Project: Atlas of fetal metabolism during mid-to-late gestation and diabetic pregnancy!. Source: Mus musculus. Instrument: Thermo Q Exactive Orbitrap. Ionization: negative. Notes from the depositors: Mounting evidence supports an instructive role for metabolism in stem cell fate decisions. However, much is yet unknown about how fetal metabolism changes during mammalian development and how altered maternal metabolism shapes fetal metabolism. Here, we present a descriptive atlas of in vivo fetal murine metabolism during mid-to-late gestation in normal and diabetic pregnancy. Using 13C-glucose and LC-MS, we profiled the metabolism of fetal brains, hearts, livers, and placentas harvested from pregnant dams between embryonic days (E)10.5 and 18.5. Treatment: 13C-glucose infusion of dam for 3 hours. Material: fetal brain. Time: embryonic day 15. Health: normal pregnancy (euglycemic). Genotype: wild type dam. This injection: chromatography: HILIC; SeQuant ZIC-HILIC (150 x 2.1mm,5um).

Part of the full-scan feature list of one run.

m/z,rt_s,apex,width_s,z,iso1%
329.026,615,1.4e4,13,-,-
163.023,615,1.1e4,16,-,-
920.203,615,9.9e3,16,-,-
204.997,618,1.7e5,32,1,6
610.110,618,1.4e5,16,-,-
201.134,618,8.3e4,23,-,-
714.240,618,4.8e4,20,-,-
304.077,618,4.3e4,13,-,-
210.971,618,4.3e4,20,-,-
351.055,618,3.3e4,16,-,-
186.963,618,3.1e4,19,-,-
267.037,618,2.6e4,16,-,-
184.952,618,2.3e4,115,-,-
288.948,618,2.0e4,16,-,-
116.981,618,1.9e4,23,-,-
546.072,618,1.7e4,13,-,-
554.120,618,1.4e4,13,-,-
244.951,622,4.2e4,13,-,-
711.113,622,3.9e4,26,-,-
300.038,622,3.8e4,19,-,-
304.551,622,3.2e4,16,-,-
365.034,622,2.8e4,13,-,-
465.980,622,2.6e4,26,-,-
226.940,622,1.5e4,26,-,-
344.027,625,1.8e5,13,-,-
401.048,625,1.7e5,16,-,-
247.056,625,1.3e5,20,-,-
246.060,625,1.1e5,20,-,-
252.913,625,1.0e5,13,-,-
404.041,625,6.7e4,17,-,-
395.086,625,5.7e4,24,-,-
169.983,625,5.4e4,17,-,-
96.962,625,3.7e4,17,-,-
313.002,625,3.3e4,33,-,-
345.022,625,3.0e4,13,-,-
229.045,625,2.8e4,26,-,-
228.050,625,2.0e4,13,-,-
314.894,625,1.4e4,17,-,-
359.000,625,1.3e4,13,-,-
282.952,629,1.9e5,17,1,14
270.924,629,1.6e5,17,-,-
308.046,629,1.2e5,20,-,-
196.930,629,1.1e5,17,-,-
216.917,629,1.0e5,20,-,-
195.925,629,9.7e4,17,-,-
267.951,629,8.5e4,13,-,-
306.996,629,8.1e4,17,-,-
298.023,629,7.3e4,36,-,-
158.933,629,6.6e4,20,-,-
136.938,629,5.4e4,20,-,-
97.958,629,5.3e4,17,-,-
232.882,629,4.9e4,13,-,-
176.925,629,4.8e4,13,-,-
254.902,629,4.6e4,17,-,-
272.913,629,4.5e4,17,-,-
285.962,629,4.4e4,13,-,-
218.903,629,4.4e4,13,-,-
152.916,629,4.1e4,20,-,-
302.965,629,4.0e4,13,-,-
238.890,629,3.9e4,13,-,-
348.901,629,3.5e4,13,-,-
339.025,629,3.1e4,20,-,-
176.931,629,2.6e4,13,-,-
79.955,629,2.5e4,34,-,-
134.914,629,2.3e4,17,-,-
136.951,629,2.1e4,13,-,-
603.952,629,1.9e4,17,-,-
180.941,629,1.8e4,13,-,-
298.035,629,1.6e4,13,-,-
330.028,629,1.6e4,13,-,-
192.908,629,1.5e4,13,-,-
72.991,629,1.0e4,117,-,-
253.085,629,9.1e3,30,-,-
275.016,632,6.3e4,24,-,-
254.990,632,4.1e4,20,-,-
96.962,632,3.2e4,17,-,-
336.014,632,3.1e4,17,-,-
238.899,632,2.8e4,20,-,-
372.983,632,2.4e4,13,-,-
273.000,632,2.4e4,17,-,-
224.905,632,1.9e4,17,-,-
96.946,632,1.5e4,13,-,-
278.026,632,1.4e4,13,-,-
539.981,635,3.7e4,13,-,-
276.019,635,2.2e4,24,-,-
602.902,639,5.9e4,17,-,-
191.086,639,5.7e4,17,-,-
463.982,639,3.7e4,17,-,-
273.463,639,3.1e4,27,-,-
323.027,639,2.7e4,20,-,-
586.057,639,2.7e4,17,-,-
553.918,639,2.6e4,17,-,-
542.928,639,2.5e4,20,-,-
191.036,639,2.4e4,41,-,-
505.456,639,2.3e4,20,-,-
547.933,639,2.3e4,17,-,-
362.049,639,2.1e4,20,-,-
542.885,639,2.0e4,27,-,-
192.053,639,1.9e4,27,-,-
564.907,639,1.8e4,14,-,-
277.023,639,1.8e4,17,-,-
543.931,639,1.6e4,14,-,-
515.921,639,1.6e4,24,-,-
536.878,639,1.3e4,17,-,-
176.018,642,1.2e5,17,-,-
190.947,642,1.1e5,24,-,-
493.943,642,9.5e4,20,2,43
131.024,642,8.8e4,17,-,-
252.958,642,8.2e4,24,-,-
520.904,642,5.2e4,24,-,-
265.466,642,4.9e4,20,-,-
192.011,642,4.7e4,14,-,-
522.938,642,4.2e4,27,-,-
240.975,642,4.1e4,20,-,-
86.031,642,3.5e4,21,-,-
191.951,642,3.5e4,24,-,-
463.998,642,3.5e4,27,-,-
177.021,642,3.5e4,17,-,-
624.885,642,3.4e4,24,-,-
192.954,642,3.0e4,27,-,-
290.966,642,3.0e4,21,-,-
310.966,642,3.0e4,21,-,-
220.503,642,3.0e4,24,-,-
214.003,642,2.9e4,27,-,-
158.923,642,2.9e4,27,-,-
190.997,642,2.7e4,44,-,-
191.004,642,2.6e4,34,-,-
300.949,642,2.4e4,27,-,-
473.471,642,2.2e4,17,-,-
374.975,642,2.1e4,14,-,-
392.901,642,2.1e4,27,-,-
180.520,642,2.0e4,17,-,-
193.097,642,1.9e4,34,-,-
512.920,642,1.8e4,14,-,-
505.431,642,1.7e4,17,-,-
487.975,642,1.7e4,21,-,-
200.992,642,1.6e4,14,-,-
371.972,642,1.6e4,17,-,-
548.891,642,1.4e4,30,-,-
143.011,642,1.1e4,124,-,-
294.992,646,2.1e5,24,1,27
112.010,646,2.1e5,30,-,-
212.988,646,1.7e5,24,-,-
604.066,646,1.6e5,17,1,49
230.998,646,1.5e5,27,-,-
113.014,646,1.1e5,27,-,-
87.007,646,1.1e5,37,-,-
85.028,646,1.1e5,30,-,-
526.907,646,9.8e4,27,1,27
213.000,646,8.6e4,27,-,-
296.998,646,6.5e4,24,1,29
182.935,646,6.4e4,96,-,-
372.968,646,6.0e4,21,1,31
293.996,646,5.9e4,21,1,18
213.991,646,4.4e4,20,-,-
232.002,646,4.3e4,20,-,-
214.994,646,4.0e4,20,-,-
607.076,646,3.9e4,17,1,59
233.005,646,3.6e4,24,-,-
114.017,646,3.3e4,24,-,-
215.007,646,3.3e4,24,-,-
217.014,646,3.1e4,24,-,-
610.087,646,2.7e4,17,-,-
246.976,646,2.2e4,24,-,-
184.932,646,2.0e4,143,-,-
214.985,646,2.0e4,20,-,-
184.952,646,2.0e4,78,-,-
232.996,646,2.0e4,24,-,-
696.957,646,1.9e4,14,-,-
228.974,646,1.0e4,14,-,-
366.024,649,8.7e4,20,1,38
191.044,649,6.4e4,17,-,-
192.012,649,4.1e4,30,-,-
252.980,649,3.3e4,27,-,-
182.508,649,2.7e4,17,-,-
310.977,649,2.5e4,38,-,-
369.034,649,2.1e4,14,-,-
260.858,649,1.0e4,21,-,-
262.055,652,1.0e5,20,-,-
191.089,652,6.4e4,37,-,-
234.982,652,2.7e4,41,-,-
88.010,652,2.6e4,34,-,-
169.992,652,2.4e4,24,-,-
105.934,652,2.1e4,164,-,-
332.959,652,1.3e4,31,-,-
193.036,652,1.3e4,24,-,-
154.964,652,1.1e4,13,-,-
167.052,652,1.1e4,446,-,-
161.992,652,1.0e4,87,-,-
341.997,656,2.0e5,31,1,36
168.989,656,7.6e4,31,2,36
404.129,656,3.0e4,17,-,-
244.045,656,2.6e4,27,-,-
170.494,656,2.1e4,24,-,-
493.451,656,2.0e4,17,-,-
198.916,656,1.0e4,87,-,-
503.943,659,1.7e5,27,-,-
345.007,659,1.2e5,31,-,-
360.969,659,7.4e4,59,1,35
260.474,659,6.1e4,27,2,27
